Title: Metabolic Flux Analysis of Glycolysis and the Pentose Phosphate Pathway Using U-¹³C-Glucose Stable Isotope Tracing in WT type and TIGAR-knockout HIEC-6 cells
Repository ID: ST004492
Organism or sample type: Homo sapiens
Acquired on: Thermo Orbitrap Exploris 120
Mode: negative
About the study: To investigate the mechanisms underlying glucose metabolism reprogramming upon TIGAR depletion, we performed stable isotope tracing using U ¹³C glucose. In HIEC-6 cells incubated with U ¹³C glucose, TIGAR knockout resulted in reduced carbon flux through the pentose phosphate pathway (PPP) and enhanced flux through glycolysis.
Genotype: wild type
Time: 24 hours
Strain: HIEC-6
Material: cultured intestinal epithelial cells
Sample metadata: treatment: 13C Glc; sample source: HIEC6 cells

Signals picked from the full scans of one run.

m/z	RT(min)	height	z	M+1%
136.8918	0.02	1.4e6	-	-
161.9136	0.03	3.2e5	-	-
114.9493	0.04	2.9e5	-	-
118.9269	0.04	2.8e5	-	-
141.0170	0.04	1.0e6	-	-
172.9579	0.04	2.0e5	-	-
168.9894	0.05	1.0e6	-	-
159.9392	0.05	4.7e5	-	-
119.9470	0.05	4.1e5	-	-
142.9250	0.05	3.1e5	-	-
136.8917	0.06	1.4e6	-	-
117.9287	0.06	1.2e6	-	-
165.8374	0.06	5.7e5	-	-
114.9493	0.06	2.7e5	-	-
132.9002	0.06	2.3e5	-	-
119.9470	0.07	4.2e5	-	-
168.9894	0.08	1.1e6	-	-
114.9493	0.08	2.3e5	-	-
160.9355	0.09	1.3e6	-	-
146.9660	0.09	7.6e5	-	-
119.9470	0.09	4.3e5	-	-
142.9250	0.09	3.2e5	-	-
136.8917	0.11	1.3e6	-	-
118.9269	0.11	2.9e5	-	-
114.9493	0.11	2.4e5	-	-
136.8917	0.14	1.3e6	-	-
146.9660	0.14	7.5e5	-	-
118.9269	0.14	2.7e5	-	-
165.8373	0.14	5.3e5	-	-
132.9002	0.14	2.0e5	-	-
135.8948	0.15	4.4e5	-	-
160.9355	0.16	1.3e6	1	1
117.9287	0.16	1.1e6	-	-
160.9358	0.17	1.1e6	1	2
119.9470	0.17	4.3e5	-	-
114.9493	0.17	2.6e5	-	-
154.9474	0.17	2.5e5	-	-
146.9660	0.17	8.0e5	-	-
101.0608	0.18	2.7e5	-	-
161.9136	0.18	2.7e5	-	-
172.9579	0.19	2.1e5	-	-
142.9250	0.19	2.8e5	-	-
165.8373	0.20	5.5e5	-	-
136.8917	0.20	1.1e6	-	-
146.9660	0.22	7.8e5	-	-
132.9002	0.22	2.1e5	-	-
119.9470	0.23	4.3e5	-	-
118.9264	0.23	2.4e5	-	-
136.8917	0.24	1.2e6	-	-
119.9470	0.25	4.3e5	-	-
161.9136	0.25	2.6e5	-	-
160.9355	0.26	1.3e6	-	-
168.9894	0.26	1.0e6	-	-
136.8917	0.28	1.2e6	-	-
142.9250	0.29	3.2e5	-	-
158.9393	0.29	1.6e6	-	-
154.9474	0.29	2.1e5	-	-
119.9470	0.30	4.6e5	-	-
142.9249	0.30	2.8e5	-	-
114.9493	0.30	2.7e5	-	-
92.9280	0.30	2.5e5	-	-
160.9358	0.33	1.3e6	-	-
135.8948	0.34	4.9e5	-	-
142.9249	0.34	3.7e5	-	-
433.1405	0.34	2.8e5	1	36
160.9355	0.35	2.0e6	-	-
388.1554	0.35	8.6e5	1	26
489.2774	0.35	3.8e5	1	28
573.2078	0.35	2.5e5	-	-
343.1703	0.35	2.3e5	1	29
434.2660	0.35	1.2e6	1	23
417.3222	0.35	5.2e5	1	21
114.9493	0.35	4.5e5	-	-
389.2908	0.35	4.4e5	1	23
99.9258	0.35	4.2e5	-	-
848.5349	0.35	4.0e5	1	74
457.2262	0.35	2.9e5	1	31
860.5342	0.35	2.2e5	-	-
390.2397	0.35	2.0e5	-	-
410.2216	0.36	1.1e6	1	20
135.8948	0.36	7.6e5	-	-
159.9392	0.36	7.6e5	-	-
429.1949	0.36	6.0e5	1	26
144.8664	0.36	3.9e5	-	-
250.1449	0.36	3.9e5	-	-
91.0221	0.36	3.1e5	-	-
375.2424	0.36	2.8e5	-	-
404.1503	0.36	2.3e5	-	-
865.5023	0.36	2.3e5	1	53
277.1661	0.36	2.3e5	-	-
141.0169	0.36	1.3e6	-	-
163.8403	0.36	1.0e6	-	-
114.9341	0.36	7.9e5	-	-
118.9269	0.36	4.9e5	-	-
132.9002	0.36	3.6e5	-	-
447.2704	0.36	2.9e5	-	-
301.1662	0.36	2.7e5	-	-
117.9287	0.37	1.9e6	-	-
165.8373	0.37	9.1e5	-	-
311.2955	0.37	6.3e5	1	27
309.2800	0.37	5.4e5	-	-
697.4687	0.37	3.3e5	1	68
297.0471	0.37	3.0e5	-	-
295.2642	0.37	2.7e5	-	-
331.2643	0.37	2.3e5	-	-
305.2486	0.37	1.5e6	1	21
168.9893	0.37	1.2e6	-	-
363.2517	0.37	5.9e5	1	32
656.5011	0.37	4.9e5	1	60
223.1340	0.37	4.4e5	-	-
383.1894	0.37	4.3e5	-	-
589.5175	0.37	3.4e5	-	-
307.2642	0.37	2.9e5	-	-
460.2240	0.37	2.5e5	-	-
381.2411	0.37	2.5e5	-	-
513.1223	0.37	2.5e5	-	-
70.8163	0.37	2.2e5	-	-
239.0597	0.38	1.3e6	-	-
293.1798	0.38	9.3e5	-	-
224.0279	0.38	8.8e5	-	-
341.2697	0.38	7.4e5	1	30
211.1339	0.38	6.4e5	1	23
225.0252	0.38	5.8e5	-	-
868.6060	0.38	2.4e5	-	-
297.2799	0.38	2.3e5	-	-
155.0269	0.38	1.1e6	-	-
561.4864	0.38	1.1e6	1	31
669.4373	0.38	5.6e5	1	43
187.0975	0.38	3.0e5	-	-
450.3589	0.38	2.8e5	-	-
864.5755	0.38	2.8e5	-	-
120.0316	0.38	2.7e5	-	-
395.2439	0.38	2.6e5	-	-
149.0607	0.38	2.5e5	-	-
167.1442	0.38	2.3e5	-	-
489.3253	0.38	2.3e5	-	-
368.2418	0.38	2.2e5	-	-
396.1461	0.38	2.2e5	-	-
240.0593	0.38	2.2e5	-	-
559.4706	0.38	2.2e5	-	-
203.0866	0.38	1.9e6	-	-
312.1721	0.38	1.5e6	-	-
533.4551	0.38	1.0e6	1	39
866.5915	0.38	5.0e5	1	61
171.1027	0.38	4.0e5	-	-
869.6022	0.38	3.7e5	-	-
838.5604	0.38	2.8e5	-	-
157.0240	0.38	2.7e5	-	-
289.0871	0.38	2.4e5	-	-
320.2207	0.38	2.2e5	-	-
465.2889	0.38	2.2e5	-	-
136.8917	0.39	2.1e6	-	-
267.2329	0.39	1.8e6	1	21
818.5922	0.39	1.3e6	1	49
184.9843	0.39	9.2e5	-	-
195.1390	0.39	7.4e5	-	-
201.0710	0.39	7.1e5	1	24
816.5764	0.39	5.6e5	-	-
840.5758	0.39	5.4e5	1	52
353.2098	0.39	5.1e5	-	-
200.0120	0.39	5.1e5	-	-
166.0510	0.39	5.0e5	-	-
313.1645	0.39	4.9e5	-	-
411.2389	0.39	3.5e5	-	-
822.6050	0.39	2.8e5	-	-
607.1395	0.39	2.1e5	-	-
160.9360	0.39	1.3e6	-	-
168.9893	0.39	1.2e6	-	-
844.6081	0.39	5.1e5	1	76
158.0611	0.39	3.5e5	-	-
370.2785	0.39	3.2e5	-	-
788.5446	0.39	2.9e5	1	38
842.5906	0.39	2.5e5	-	-
422.3275	0.39	2.5e5	-	-
249.1496	0.40	9.9e5	1	15
770.5342	0.40	8.7e5	1	45
790.5602	0.40	8.0e5	1	53
171.1387	0.40	7.9e5	-	-
253.1446	0.40	7.7e5	1	12
239.2017	0.40	7.2e5	1	22
277.2173	0.40	6.4e5	-	-
149.0608	0.40	4.8e5	-	-
697.3917	0.40	4.5e5	1	43
309.1743	0.40	4.4e5	-	-
224.0317	0.40	3.6e5	-	-
433.3323	0.40	3.5e5	-	-
843.5865	0.40	3.0e5	-	-
768.5179	0.40	2.8e5	-	-
313.1917	0.40	2.7e5	-	-
748.5280	0.40	2.4e5	1	50
353.2003	0.40	2.4e5	-	-
489.2130	0.40	2.2e5	-	-
725.5436	0.40	2.1e5	-	-
666.4506	0.40	1.1e6	1	43
152.0353	0.40	8.4e5	-	-
299.2016	0.40	8.2e5	1	21
249.1861	0.40	8.0e5	-	-
251.2017	0.40	7.7e5	1	19
357.1496	0.40	7.7e5	1	26
355.1582	0.40	6.0e5	1	19
309.2047	0.40	5.7e5	-	-
821.6017	0.40	5.5e5	-	-
342.2471	0.40	5.4e5	-	-
165.0409	0.40	5.3e5	-	-
722.5339	0.40	5.2e5	1	47
793.5702	0.40	5.2e5	1	41
238.0721	0.40	4.8e5	-	-
193.0870	0.40	4.7e5	-	-
461.2939	0.40	4.4e5	-	-
432.1925	0.40	4.3e5	-	-
277.1445	0.40	3.9e5	-	-
419.2390	0.40	3.9e5	-	-
431.1948	0.40	3.8e5	-	-
847.6170	0.40	3.7e5	-	-
161.9136	0.40	3.6e5	-	-
208.0728	0.40	3.6e5	-	-
766.5393	0.40	2.9e5	-	-
340.2104	0.40	2.7e5	-	-
820.5921	0.40	2.4e5	-	-
804.5764	0.40	2.4e5	-	-
323.2204	0.40	2.3e5	-	-
356.2628	0.40	2.3e5	-	-
434.3356	0.40	2.2e5	-	-
764.5231	0.40	2.1e5	-	-
365.1394	0.41	1.7e6	1	27
299.2592	0.41	1.1e6	-	-
225.1860	0.41	1.0e6	1	19
354.2472	0.41	5.8e5	-	-
147.0452	0.41	5.5e5	-	-
299.0265	0.41	5.0e5	-	-
817.5782	0.41	3.5e5	-	-
556.2680	0.41	3.3e5	-	-
445.1868	0.41	3.1e5	-	-
690.4500	0.41	2.5e5	-	-
155.0714	0.41	2.2e5	-	-
307.1552	0.41	2.1e5	-	-
168.9893	0.41	1.1e6	-	-
135.0451	0.41	9.9e5	1	18
319.2279	0.41	2.2e5	-	-
283.1105	0.42	5.3e5	-	-
237.1860	0.42	4.6e5	-	-
298.2468	0.42	4.5e5	-	-
247.1704	0.42	3.8e5	-	-
298.1296	0.42	2.6e5	-	-
345.2434	0.42	2.2e5	-	-
295.2280	0.42	4.3e5	1	26
708.4460	0.42	3.2e5	-	-
328.2313	0.42	3.0e5	-	-
169.0870	0.42	2.4e5	-	-
481.1633	0.42	2.3e5	-	-
135.0452	0.43	1.6e6	1	11
195.1390	0.43	1.4e6	1	16
239.1289	0.43	1.0e6	1	18
144.0455	0.43	6.6e5	-	-
287.1429	0.43	2.3e5	-	-
269.2122	0.43	1.4e6	1	15
141.0169	0.43	1.1e6	-	-
194.9058	0.43	1.0e6	-	-
197.0204	0.43	4.7e5	-	-
207.1391	0.43	4.4e5	-	-
151.0401	0.43	3.8e5	-	-
223.1704	0.43	3.6e5	1	16
281.1734	0.43	2.3e5	-	-
136.0166	0.43	2.2e5	-	-
168.9894	0.43	1.4e6	1	5
235.1703	0.43	6.9e5	1	19
211.1704	0.43	5.5e5	1	17
191.1805	0.43	2.9e5	-	-
311.2229	0.43	2.9e5	1	17
121.0295	0.44	1.9e6	-	-
224.0565	0.44	4.3e5	-	-
118.9269	0.44	3.6e5	-	-
271.2279	0.44	1.1e6	1	20
233.1547	0.44	3.1e5	1	27
225.0720	0.45	4.6e5	-	-
761.5820	0.45	3.7e5	1	46
369.0565	0.45	4.3e5	1	16
194.9058	0.46	1.2e6	-	-
197.1547	0.46	6.0e5	-	-
141.0170	0.46	1.0e6	1	7
159.9392	0.46	7.4e5	-	-
277.1447	0.46	5.5e5	1	20
84.9906	0.46	4.4e5	-	-
105.9894	0.46	2.1e5	-	-
241.1810	0.46	2.1e5	-	-
630.3414	0.47	5.9e5	1	32
759.5658	0.47	3.8e5	-	-
608.3571	0.47	2.1e5	1	53
273.1272	0.47	1.7e6	2	28
241.0731	0.47	8.7e5	1	11
217.0176	0.47	2.3e5	-	-
194.9058	0.48	1.4e6	-	-
141.0169	0.48	1.1e6	-	-
201.0227	0.48	6.2e5	1	14
547.2618	0.48	2.5e5	1	34
371.0595	0.48	2.0e5	-	-
162.9824	0.48	1.5e6	-	-
93.0094	0.48	2.7e5	-	-
236.1054	0.49	9.1e5	1	15
221.1547	0.49	5.0e5	1	17
183.1390	0.49	3.9e5	-	-
309.1705	0.49	3.2e5	1	24
227.1653	0.49	2.6e5	-	-
315.2541	0.49	2.5e5	-	-
293.1758	0.49	2.0e6	1	20
553.2767	0.49	3.9e5	-	-
472.2188	0.50	3.3e5	-	-
239.1263	0.50	6.2e5	1	12
98.9491	0.50	2.8e5	-	-
610.2765	0.50	2.3e5	1	37
313.2385	0.50	2.2e5	-	-
193.1234	0.50	2.0e5	-	-
414.2133	0.51	1.7e6	1	23
529.2768	0.51	1.6e6	1	18
136.8917	0.51	1.4e6	-	-
194.9058	0.51	1.2e6	-	-
141.0169	0.51	1.1e6	-	-
554.2893	0.51	6.3e5	-	-
99.0088	0.51	3.7e5	-	-
118.9269	0.51	3.0e5	-	-
506.2888	0.51	6.9e5	1	22
552.2733	0.52	1.3e6	-	-
213.1496	0.52	5.5e5	1	16
531.2831	0.52	4.5e5	1	27
172.0404	0.52	4.1e5	-	-
215.1288	0.52	2.1e5	-	-
269.1395	0.52	6.5e5	1	16
640.2924	0.52	2.6e5	-	-
482.2947	0.52	2.5e5	1	40
107.0502	0.53	3.1e5	-	-
203.0020	0.53	5.1e5	-	-
558.3336	0.53	4.2e5	1	24
664.3812	0.53	3.1e5	-	-
629.3658	0.53	3.0e5	-	-
886.5459	0.53	2.9e5	-	-
628.1984	0.53	2.5e5	1	44
526.2576	0.54	8.2e5	1	29
226.0180	0.54	5.7e5	-	-
270.2075	0.54	3.9e5	1	17
289.1657	0.54	3.9e5	-	-
885.5502	0.54	3.2e5	-	-
201.1496	0.54	2.8e5	-	-
259.1115	0.54	2.7e5	2	29
129.0557	0.54	2.3e5	-	-
273.1342	0.54	2.0e5	-	-
297.1344	0.54	1.4e6	1	17
583.3601	0.54	3.7e5	1	34
285.2072	0.54	2.4e5	-	-
608.3936	0.54	2.2e5	1	34
329.2334	0.55	1.6e6	1	23
508.3409	0.55	8.4e5	1	24
628.3623	0.55	7.2e5	-	-
201.1132	0.55	5.8e5	-	-
506.3251	0.55	5.8e5	1	29
480.2732	0.55	5.5e5	1	27
604.3626	0.55	5.0e5	1	39
565.3622	0.55	4.1e5	1	30
125.0972	0.55	3.8e5	-	-
563.3467	0.55	2.7e5	-	-
509.2883	0.55	2.6e5	1	48
353.0698	0.55	2.5e5	-	-
557.3202	0.55	2.2e5	-	-
662.3654	0.55	2.1e5	1	38
602.3464	0.55	1.0e6	1	33
568.3620	0.55	9.2e5	1	29
626.3464	0.55	7.9e5	1	37
557.3561	0.55	5.9e5	1	23
537.3311	0.55	5.8e5	1	31
555.2723	0.55	5.7e5	1	34
578.3464	0.55	5.5e5	1	32
530.3010	0.55	4.6e5	1	21
636.3495	0.55	3.9e5	1	33
225.1496	0.55	3.6e5	-	-
478.2575	0.55	3.1e5	-	-
561.2928	0.55	2.9e5	1	28
141.0016	0.55	2.5e5	-	-
215.1652	0.55	2.5e5	-	-
228.1030	0.55	2.4e5	-	-
335.1476	0.55	2.4e5	-	-
600.3308	0.55	2.1e5	1	38
256.1918	0.55	2.1e5	-	-
524.2783	0.56	1.9e6	1	26
187.1340	0.56	1.3e6	-	-
552.3308	0.56	1.2e6	1	30
277.0177	0.56	1.2e6	-	-
199.1340	0.56	1.1e6	1	9
141.0169	0.56	1.1e6	-	-
526.2944	0.56	1.0e6	1	21
401.0878	0.56	1.0e6	1	25
185.1183	0.56	7.9e5	1	13
211.1340	0.56	6.6e5	1	15
177.0921	0.56	5.8e5	-	-
436.2834	0.56	5.6e5	1	18
540.3307	0.56	5.1e5	1	26
526.3145	0.56	5.0e5	1	23
514.3247	0.56	5.0e5	1	20
365.1176	0.56	4.8e5	-	-
435.2517	0.56	4.6e5	1	19
566.3463	0.56	4.0e5	1	29
464.3146	0.56	3.8e5	1	23
